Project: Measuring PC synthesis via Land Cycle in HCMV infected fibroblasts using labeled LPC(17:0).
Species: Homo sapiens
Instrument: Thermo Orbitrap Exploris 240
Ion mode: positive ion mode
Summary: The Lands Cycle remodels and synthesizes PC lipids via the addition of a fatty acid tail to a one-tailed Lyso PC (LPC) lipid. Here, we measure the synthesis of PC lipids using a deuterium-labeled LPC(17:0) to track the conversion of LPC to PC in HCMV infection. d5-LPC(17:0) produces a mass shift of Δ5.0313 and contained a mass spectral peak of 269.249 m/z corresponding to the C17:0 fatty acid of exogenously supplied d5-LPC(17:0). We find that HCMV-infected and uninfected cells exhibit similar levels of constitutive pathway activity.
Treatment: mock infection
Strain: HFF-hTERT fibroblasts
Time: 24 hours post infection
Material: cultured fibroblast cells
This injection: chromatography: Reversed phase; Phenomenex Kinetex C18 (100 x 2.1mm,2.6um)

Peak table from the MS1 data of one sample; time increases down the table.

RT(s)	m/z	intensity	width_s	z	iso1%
529	648.6095	1.9e5	3	-	-
529	850.6675	1.8e5	19	1	58
529	664.6239	1.8e5	3	-	-
529	826.7121	1.2e5	5	-	-
529	848.6943	9.2e4	3	-	-
529	834.6361	8.4e4	7	-	-
529	835.6401	7.9e4	3	-	-
529	722.5268	6.3e4	34	-	-
529	798.6808	6.0e4	14	-	-
529	841.6966	6.0e4	7	-	-
529	531.4623	5.8e4	12	-	-
529	917.6815	4.9e4	11	-	-
530	868.6779	6.3e5	16	1	61
530	426.3658	6.0e5	7	1	14
530	828.6468	5.3e5	6	1	77
530	892.6779	2.7e5	19	-	-
530	850.6284	2.2e5	7	1	56
530	732.6282	1.5e5	4	1	56
530	895.6394	1.4e5	11	1	39
530	740.6397	1.2e5	9	1	57
530	1272.0546	1.1e5	4	-	-
530	872.6104	1.1e5	4	-	-
530	973.6555	1.0e5	13	1	57
530	577.5180	6.3e4	6	-	-
530	410.3477	5.8e4	50	-	-
530	429.2401	5.4e4	12	-	-
531	724.6445	3.7e5	5	1	49
531	669.5769	3.2e5	4	-	-
531	863.6964	2.1e5	13	1	61
531	625.5400	2.1e5	5	1	37
531	715.5090	1.3e5	5	-	-
531	874.6521	1.3e5	21	-	-
531	810.6365	1.2e5	11	1	57
531	399.3662	6.3e4	21	-	-
531	371.1012	5.9e4	47	-	-
531	451.3612	5.6e4	22	-	-
531	503.4136	5.2e4	16	-	-
532	774.7485	2.3e5	5	-	-
532	1295.1437	2.0e5	3	-	-
532	761.7288	1.7e5	3	1	56
532	673.6297	1.7e5	3	-	-
532	664.5869	1.6e5	6	-	-
532	695.6102	1.1e5	5	-	-
533	735.7332	6.1e5	4	1	58
533	696.6058	5.5e5	4	1	43
533	612.6074	4.1e5	4	1	38
533	686.5842	3.6e5	5	1	48
533	702.5427	3.2e5	5	1	33
533	692.6655	2.6e5	4	1	63
533	707.7018	1.7e5	4	-	-
533	882.6544	1.5e5	6	-	-
533	692.6348	1.4e5	5	-	-
533	721.7177	1.4e5	4	-	-
533	714.6172	1.2e5	5	-	-
533	747.7332	1.0e5	3	-	-
533	876.6830	7.2e4	33	-	-
533	907.2584	6.5e4	3	-	-
533	462.2658	6.4e4	34	-	-
533	654.6391	6.3e4	10	-	-
534	1267.1492	2.4e5	3	1	95
534	766.6551	1.4e5	14	1	55
534	597.5450	1.1e5	5	-	-
534	663.5336	9.4e4	4	-	-
534	420.2187	8.7e4	14	-	-
534	822.6810	8.1e4	5	-	-
534	824.6966	7.4e4	17	1	59
534	857.6814	7.3e4	9	-	-
534	684.6493	5.3e5	5	1	44
534	341.3048	4.9e5	6	1	27
534	656.6184	3.6e5	5	1	61
534	313.2735	3.1e5	5	-	-
534	1216.0636	2.9e5	3	-	-
534	687.5139	1.9e5	4	-	-
534	696.6495	1.4e5	6	-	-
534	660.6138	1.3e5	90	-	-
534	742.6714	1.3e5	4	1	45
534	679.4302	1.2e5	4	-	-
534	918.6931	1.1e5	16	-	-
534	658.5778	1.0e5	4	-	-
534	641.5822	9.7e4	3	-	-
534	1010.8060	5.8e4	3	-	-
535	676.6597	9.6e4	3	-	-
535	876.7039	7.5e4	6	-	-
535	666.5721	6.9e4	7	-	-
535	402.2084	4.8e4	25	-	-
536	856.6780	1.2e5	14	-	-
536	780.5510	9.4e4	7	-	-
536	603.5331	6.9e4	10	-	-
537	827.6711	1.3e5	19	-	-
537	895.6969	1.3e5	30	-	-
537	784.6654	1.0e5	6	-	-
537	850.7481	7.5e4	14	-	-
537	852.6465	7.1e4	7	-	-
538	606.6183	3.7e5	4	1	47
538	748.6806	1.5e5	4	1	74
538	776.5580	1.1e5	5	1	53
538	728.5583	1.0e5	7	1	59
538	624.6287	4.6e5	5	1	41
538	664.5873	3.7e5	4	1	45
538	669.5427	2.4e5	5	1	53
